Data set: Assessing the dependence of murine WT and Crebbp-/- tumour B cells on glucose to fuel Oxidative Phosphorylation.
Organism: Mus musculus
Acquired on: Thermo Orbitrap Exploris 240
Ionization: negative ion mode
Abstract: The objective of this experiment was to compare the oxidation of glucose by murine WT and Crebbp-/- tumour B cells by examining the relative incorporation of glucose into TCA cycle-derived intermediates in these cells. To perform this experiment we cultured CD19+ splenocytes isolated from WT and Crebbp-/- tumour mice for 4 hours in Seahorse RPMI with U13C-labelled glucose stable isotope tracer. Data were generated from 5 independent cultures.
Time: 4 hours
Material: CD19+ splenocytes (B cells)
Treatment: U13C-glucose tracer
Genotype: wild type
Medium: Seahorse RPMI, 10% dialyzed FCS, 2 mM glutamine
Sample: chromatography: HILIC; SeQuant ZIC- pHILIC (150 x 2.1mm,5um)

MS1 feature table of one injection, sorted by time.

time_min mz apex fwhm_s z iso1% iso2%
6.45 352.064 4.5e4 12 - - -
6.45 463.988 3.6e4 12 - - -
6.47 292.069 2.8e5 6 - - -
6.47 111.020 1.7e5 7 - - -
6.47 346.891 1.1e5 18 - - -
6.47 233.935 5.4e4 26 - - -
6.47 348.888 5.0e4 24 - - -
6.47 784.150 4.7e4 21 - - -
6.48 498.325 5.4e4 12 - - -
6.48 146.082 5.3e4 11 - - -
6.48 804.002 5.1e4 11 - - -
6.48 658.000 3.5e4 9 - - -
6.50 251.945 1.1e5 23 - - -
6.50 198.072 4.5e4 14 - - -
6.50 800.008 3.6e4 6 - - -
6.52 252.942 4.4e5 23 - - -
6.52 196.075 1.4e5 10 - - -
6.52 106.041 1.0e5 12 - - -
6.52 515.992 5.5e4 13 - - -
6.52 286.880 5.3e4 13 - - -
6.52 837.008 5.1e4 8 - - -
6.52 840.669 4.6e4 6 - - -
6.52 517.989 4.6e4 13 - - -
6.53 198.954 6.7e5 23 - - -
6.53 254.939 1.9e5 23 - - -
6.53 694.001 1.1e5 10 - - -
6.53 253.942 8.0e4 23 - - -
6.53 696.665 7.7e4 10 - - -
6.53 802.005 5.8e4 9 - - -
6.53 640.998 4.8e4 13 - - -
6.53 658.667 3.8e4 5 - - -
6.53 235.931 3.3e4 18 - - -
6.55 87.973 1.3e5 18 - - -
6.55 96.972 9.2e4 18 - - -
6.55 199.954 7.8e4 23 - - -
6.55 498.990 7.6e4 13 - - -
6.55 783.006 7.5e4 6 1 47 99
6.55 783.672 7.3e4 9 - - -
6.55 99.970 5.9e4 21 - - -
6.55 659.332 5.8e4 10 - - -
6.55 74.940 5.8e4 13 - - -
6.55 125.946 5.6e4 16 - - -
6.55 659.997 5.0e4 10 - - -
6.55 678.331 4.3e4 7 - - -
6.55 621.999 4.1e4 6 - - -
6.55 623.996 3.7e4 10 - - -
6.55 90.011 3.4e4 14 - - -
6.55 659.057 3.4e4 12 - - -
6.56 70.946 2.8e5 17 - - -
6.56 140.976 2.8e5 18 - - -
6.56 195.976 2.6e5 18 - - -
6.56 193.979 1.8e5 19 - - -
6.56 838.006 1.2e5 7 1 44 70
6.56 119.035 1.2e5 21 - - -
6.56 695.999 1.1e5 10 - - -
6.56 837.340 1.0e5 7 - - -
6.56 144.970 9.9e4 17 - - -
6.56 784.337 8.5e4 7 - - -
6.56 216.965 7.4e4 21 - - -
6.56 165.021 7.4e4 16 - - -
6.56 328.484 6.2e4 13 - - -
6.56 803.336 6.0e4 8 - - -
6.56 123.949 5.7e4 17 - - -
6.56 641.663 5.6e4 10 - - -
6.56 499.656 5.5e4 11 - - -
6.56 697.330 5.2e4 10 - - -
6.56 303.980 5.1e4 16 - - -
6.56 409.986 3.9e4 12 - - -
6.56 464.986 3.8e4 14 - - -
6.56 677.666 3.7e4 7 - - -
6.56 250.976 3.6e4 16 - - -
6.58 72.943 2.7e5 16 - - -
6.58 131.035 1.6e5 20 - - -
6.58 694.667 1.5e5 7 - - -
6.58 695.333 1.4e5 11 - - -
6.58 197.973 1.3e5 19 - - -
6.58 90.019 1.1e5 24 - - -
6.58 89.970 1.0e5 19 - - -
6.58 213.077 1.0e5 24 - - -
6.58 836.009 9.6e4 8 - - -
6.58 836.675 8.8e4 9 - - -
6.58 838.672 7.8e4 9 - - -
6.58 839.338 7.4e4 11 - - -
6.58 693.336 7.4e4 7 - - -
6.58 355.984 7.0e4 8 - - -
6.58 462.989 7.0e4 11 - - -
6.58 72.993 6.5e4 25 - - -
6.58 301.983 6.3e4 15 - - -
6.58 330.481 6.2e4 12 - - -
6.58 248.979 5.9e4 15 - - -
6.58 731.333 5.5e4 6 - - -
6.58 801.339 5.3e4 11 - - -
6.58 730.002 4.8e4 8 - - -
6.58 278.938 4.7e4 19 - - -
6.58 697.996 4.5e4 10 - - -
6.58 642.329 4.3e4 8 - - -
6.58 288.877 4.1e4 10 - - -
6.58 357.981 4.1e4 4 - - -
6.58 123.048 3.5e4 11 - - -
6.58 88.012 3.3e4 18 - - -
